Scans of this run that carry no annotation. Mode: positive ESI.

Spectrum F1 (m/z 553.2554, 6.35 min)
{90.9775, 545}  {121.0648, 194}  {136.0975, 231}  {137.1397, 204}  {200.9551, 194}  {212.9855, 288}  {216.9237, 178}  {217.0844, 178}  {226.9509, 640}  {231.9452, 283}  {264.1186, 178}  {298.3528, 498}  {299.1792, 173}  {308.2862, 278}  {339.1278, 210}  {362.3028, 236}  {415.2746, 383}  {419.1874, 487}  {438.2733, 173}  {472.3779, 278}  {479.2750, 215}  {535.8253, 293}  {550.3758, 362}  {550.6290, 3633}  {551.3704, 220}  {551.5360, 215}  {551.6322, 2285}  {553.2565, 10000}

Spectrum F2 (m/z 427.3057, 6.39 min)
{90.9763, 9746}  {124.0449, 686}  {128.1095, 596}  {158.9637, 7563}  {189.0155, 848}  {193.0816, 451}  {202.8981, 596}  {223.1177, 668}  {226.9563, 1553}  {237.1105, 541}  {241.2689, 776}  {243.1412, 469}  {262.8087, 614}  {295.1244, 884}  {301.1393, 505}  {301.2892, 956}  {315.1198, 3303}  {317.1429, 650}  {329.1868, 722}  {333.1953, 722}  {357.1385, 884}  {358.3196, 632}  {369.3105, 578}  {385.2415, 722}  {425.2885, 2510}  {427.3030, 10000}

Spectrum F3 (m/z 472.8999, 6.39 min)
{79.0554, 885}  {95.0840, 464}  {159.9723, 995}  {184.8892, 1593}  {191.0661, 907}  {195.1269, 907}  {200.9226, 863}  {200.9520, 4668}  {201.0498, 686}  {219.0598, 797}  {226.9604, 995}  {232.0922, 885}  {259.2507, 885}  {284.8185, 663}  {321.2460, 752}  {334.1307, 952}  {337.2277, 531}  {413.3244, 840}  {417.2285, 797}  {423.1665, 1194}  {433.8773, 1327}  {454.2453, 464}  {456.3535, 863}  {470.4752, 708}  {471.3305, 10000}

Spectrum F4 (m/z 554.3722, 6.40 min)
{90.9744, 1181}  {148.9601, 609}  {158.9645, 1523}  {196.9715, 895}  {200.9489, 1638}  {201.0102, 629}  {207.9500, 648}  {216.9213, 2457}  {226.9560, 2438}  {238.9309, 857}  {248.0868, 876}  {265.1073, 609}  {291.2280, 781}  {300.8023, 781}  {336.9345, 705}  {352.9073, 1410}  {423.2852, 667}  {440.3158, 781}  {446.1805, 648}  {457.1234, 952}  {510.4181, 629}  {550.6312, 876}  {551.4957, 667}  {551.6326, 10000}  {551.8203, 1010}  {552.3470, 648}  {552.6338, 1619}  {554.3715, 5850}

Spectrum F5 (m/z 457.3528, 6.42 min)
{98.9860, 767}  {175.1434, 836}  {184.8890, 2874}  {185.8904, 958}  {186.9010, 662}  {246.1892, 697}  {250.8853, 558}  {252.8750, 767}  {252.9749, 767}  {293.1767, 610}  {301.1728, 523}  {316.1653, 697}  {319.0590, 505}  {322.9780, 645}  {329.1317, 401}  {340.1450, 453}  {372.1661, 575}  {393.2104, 732}  {401.3097, 592}  {413.2565, 523}  {417.2090, 558}  {455.2735, 2003}  {455.3330, 1742}  {457.3480, 10000}

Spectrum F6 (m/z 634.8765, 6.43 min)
{90.9766, 3923}  {98.0676, 437}  {140.0690, 534}  {158.9655, 2952}  {160.9607, 466}  {200.9659, 486}  {222.1301, 408}  {222.7951, 398}  {226.8818, 446}  {226.9523, 10000}  {237.1708, 398}  {268.9010, 573}  {283.2613, 1447}  {283.8807, 388}  {291.9048, 602}  {294.8624, 1311}  {294.9410, 446}  {299.9977, 446}  {301.2077, 437}  {353.2720, 398}  {362.9353, 689}  {371.1614, 515}  {389.1901, 379}  {435.0934, 524}  {440.2120, 398}  {529.3600, 388}  {611.3956, 388}  {632.8448, 379}

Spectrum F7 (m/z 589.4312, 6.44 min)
{100.1241, 861}  {120.9858, 727}  {158.9619, 594}  {184.8864, 1692}  {219.9011, 623}  {227.9610, 771}  {250.1850, 1321}  {252.8755, 3176}  {253.2087, 698}  {256.0548, 534}  {283.2462, 579}  {309.3270, 594}  {311.2902, 534}  {320.8758, 1914}  {356.9676, 549}  {386.8599, 534}  {425.1414, 534}  {437.2128, 638}  {457.9695, 623}  {477.2083, 579}  {502.2260, 594}  {543.3919, 668}  {554.3641, 1483}  {586.4419, 623}  {586.8218, 594}  {587.4418, 623}  {587.5510, 1958}  {589.4285, 10000}

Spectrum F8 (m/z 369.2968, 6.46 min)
{80.9482, 919}  {90.9789, 769}  {103.9832, 748}  {118.9711, 919}  {128.9561, 919}  {162.9942, 833}  {184.8891, 6709}  {185.8912, 1389}  {190.0462, 748}  {200.9441, 790}  {202.2265, 897}  {202.8988, 620}  {251.2433, 662}  {284.2995, 598}  {301.1776, 427}  {305.2035, 577}  {326.3382, 790}  {369.3000, 10000}

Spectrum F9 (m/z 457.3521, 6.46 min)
{82.9439, 525}  {100.0784, 438}  {120.9629, 284}  {184.8887, 1378}  {185.8881, 204}  {186.8879, 175}  {252.8757, 248}  {264.1118, 197}  {283.2578, 284}  {284.2647, 306}  {292.1196, 211}  {412.1552, 219}  {413.2516, 197}  {427.3070, 350}  {436.2263, 263}  {437.2299, 321}  {455.2798, 314}  {455.3236, 190}  {455.4395, 314}  {455.4921, 241}  {457.3497, 10000}

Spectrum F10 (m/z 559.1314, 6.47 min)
{80.9473, 635}  {90.9780, 1963}  {91.9784, 416}  {119.0854, 439}  {147.9951, 543}  {158.9613, 854}  {164.9320, 439}  {184.8880, 1259}  {216.9267, 1005}  {219.0061, 485}  {219.0282, 623}  {226.8748, 439}  {226.9485, 566}  {237.0377, 427}  {284.9230, 427}  {286.8381, 427}  {288.9433, 450}  {296.0465, 497}  {301.1341, 439}  {312.3035, 508}  {339.1900, 508}  {357.1535, 1005}  {358.0715, 543}  {376.1730, 497}  {389.2101, 566}  {505.3851, 427}  {555.8680, 520}  {559.1298, 10000}

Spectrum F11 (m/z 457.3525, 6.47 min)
{128.9560, 1011}  {182.8954, 907}  {184.8884, 3838}  {184.9756, 261}  {185.8890, 886}  {190.9678, 271}  {202.9007, 292}  {252.9675, 313}  {255.0200, 250}  {255.9821, 386}  {283.2616, 344}  {318.1873, 240}  {320.9683, 334}  {321.8680, 355}  {323.1407, 334}  {387.2642, 646}  {410.1669, 271}  {436.4246, 271}  {437.1982, 417}  {438.2420, 229}  {441.2997, 334}  {454.2397, 490}  {455.2712, 563}  {455.3098, 219}  {457.3515, 10000}

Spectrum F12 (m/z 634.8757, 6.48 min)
{90.9778, 1326}  {128.9527, 472}  {147.1108, 420}  {158.9629, 4553}  {162.9990, 840}  {175.1066, 932}  {184.8901, 446}  {211.0330, 472}  {221.1227, 617}  {226.9516, 10000}  {283.2629, 472}  {292.9609, 512}  {294.9321, 512}  {295.1209, 486}  {311.2968, 1050}  {339.1577, 394}  {353.1967, 407}  {359.2163, 472}  {362.8445, 814}  {429.8828, 538}  {435.2429, 394}  {497.2712, 407}  {499.1538, 709}  {567.7447, 407}  {599.3909, 433}  {599.8991, 433}  {610.7296, 512}  {632.3942, 381}

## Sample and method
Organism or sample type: Prevotella bivia
Acquired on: maXis
Sample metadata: method: polar C18 reverse phase, positive ESI, maXis Q-ToF; material: bacterial culture; strain: Prevotella bivia DNF00650; time: 72 h anaerobic incubation; extract: methanol; medium: reinforced clostridial medium with bile salts
Study: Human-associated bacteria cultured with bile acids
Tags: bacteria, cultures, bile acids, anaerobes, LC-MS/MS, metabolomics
